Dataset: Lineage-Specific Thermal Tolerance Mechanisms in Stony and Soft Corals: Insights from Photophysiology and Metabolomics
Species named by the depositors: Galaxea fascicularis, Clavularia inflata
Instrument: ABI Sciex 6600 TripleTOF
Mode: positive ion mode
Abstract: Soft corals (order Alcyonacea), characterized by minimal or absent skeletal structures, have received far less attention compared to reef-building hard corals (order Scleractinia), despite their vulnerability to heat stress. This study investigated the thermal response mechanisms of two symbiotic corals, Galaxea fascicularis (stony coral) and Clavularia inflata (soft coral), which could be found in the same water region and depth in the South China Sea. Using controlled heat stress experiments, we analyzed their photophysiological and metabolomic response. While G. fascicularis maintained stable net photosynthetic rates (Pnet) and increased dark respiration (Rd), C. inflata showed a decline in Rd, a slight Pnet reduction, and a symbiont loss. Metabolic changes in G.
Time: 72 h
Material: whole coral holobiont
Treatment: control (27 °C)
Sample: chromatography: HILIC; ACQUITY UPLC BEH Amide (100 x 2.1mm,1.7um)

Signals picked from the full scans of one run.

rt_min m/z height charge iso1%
4.19 98.071 6.3e6 - -
4.19 176.103 5.1e6 - -
4.19 255.218 1.1e6 - -
4.20 137.082 1.4e6 - -
4.21 215.103 5.0e6 1 9
4.21 281.172 1.3e6 - -
4.22 104.992 3.2e6 - -
4.22 268.998 3.0e6 - -
4.22 365.126 2.2e6 - -
4.22 180.978 2.2e6 - -
4.22 144.102 2.0e6 - -
4.22 438.137 1.8e6 1 27
4.22 186.995 1.7e6 - -
4.22 247.004 1.5e6 - -
4.22 259.202 1.5e6 - -
4.22 244.154 1.1e6 - -
4.23 687.248 3.8e6 1 33
4.23 562.201 3.6e6 1 19
4.23 176.128 2.1e6 - -
4.23 576.216 1.8e6 - -
4.23 571.202 1.7e6 1 27
4.23 114.066 1.5e6 - -
4.23 452.153 1.4e6 - -
4.23 262.982 1.3e6 - -
4.23 389.132 1.2e6 - -
4.25 98.975 1.2e7 - -
4.25 701.264 2.7e6 1 40
4.25 226.144 2.5e6 - -
4.26 259.129 1.1e7 1 11
4.26 234.149 1.0e7 1 14
4.26 126.077 7.1e6 1 5
4.26 99.055 5.1e6 - -
4.26 300.024 1.9e6 - -
4.26 440.003 1.3e6 - -
4.26 174.077 1.2e6 - -
4.27 282.014 8.8e6 1 17
4.27 83.060 8.5e6 1 4
4.27 297.991 4.5e6 - -
4.27 284.047 4.0e6 1 30
4.27 126.022 4.0e6 - -
4.27 307.062 3.6e6 1 33
4.27 112.062 2.9e6 - -
4.27 323.040 2.8e6 1 21
4.27 163.098 2.8e6 - -
4.27 266.036 2.5e6 - -
4.27 242.036 2.2e6 - -
4.27 125.071 1.9e6 - -
4.27 156.102 1.6e6 - -
4.27 240.987 1.4e6 - -
4.27 203.103 1.2e6 - -
4.27 382.999 1.1e6 - -
4.28 166.055 1.9e6 - -
4.29 85.029 8.1e6 - -
4.29 161.093 1.1e6 - -
4.30 167.085 5.1e6 - -
4.30 173.081 4.5e6 - -
4.30 233.152 2.3e6 - -
4.30 114.102 2.2e6 - -
4.30 96.081 1.1e6 - -
4.31 396.358 4.7e6 1 25
4.31 82.065 3.0e6 - -
4.31 198.053 1.8e6 - -
4.31 242.087 1.1e6 - -
4.32 182.079 8.4e6 - -
4.32 319.186 7.5e6 1 14
4.32 393.297 3.5e6 - -
4.32 204.078 3.4e6 - -
4.32 161.094 3.2e6 - -
4.32 209.139 2.1e6 - -
4.32 73.076 2.1e6 - -
4.32 132.102 1.5e6 - -
4.32 83.073 1.4e6 - -
4.32 227.150 1.4e6 - -
4.32 173.128 1.3e6 - -
4.32 258.065 1.3e6 - -
4.32 341.168 1.1e6 - -
4.33 155.082 1.4e7 - -
4.33 398.374 1.2e6 - -
4.33 278.106 1.1e6 - -
4.34 74.096 8.3e6 - -
4.36 83.060 8.2e6 - -
4.36 87.055 1.7e6 - -
4.36 138.066 1.4e6 - -
4.36 123.067 1.3e6 - -
4.37 168.069 2.6e6 - -
4.38 104.107 1.0e7 - -
4.38 74.097 3.6e6 - -
4.39 159.114 7.1e6 - -
4.39 199.039 1.5e6 - -
4.39 281.135 1.3e6 - -
4.39 95.049 1.2e6 - -
4.39 72.044 1.1e6 - -
4.40 240.108 6.6e6 1 13
4.40 256.086 5.4e6 1 13
4.40 196.073 4.6e6 1 9
4.40 337.210 3.4e6 - -
4.40 112.112 3.0e6 - -
4.40 102.055 2.5e6 - -
4.40 140.107 1.9e6 - -
4.40 216.171 1.4e6 - -
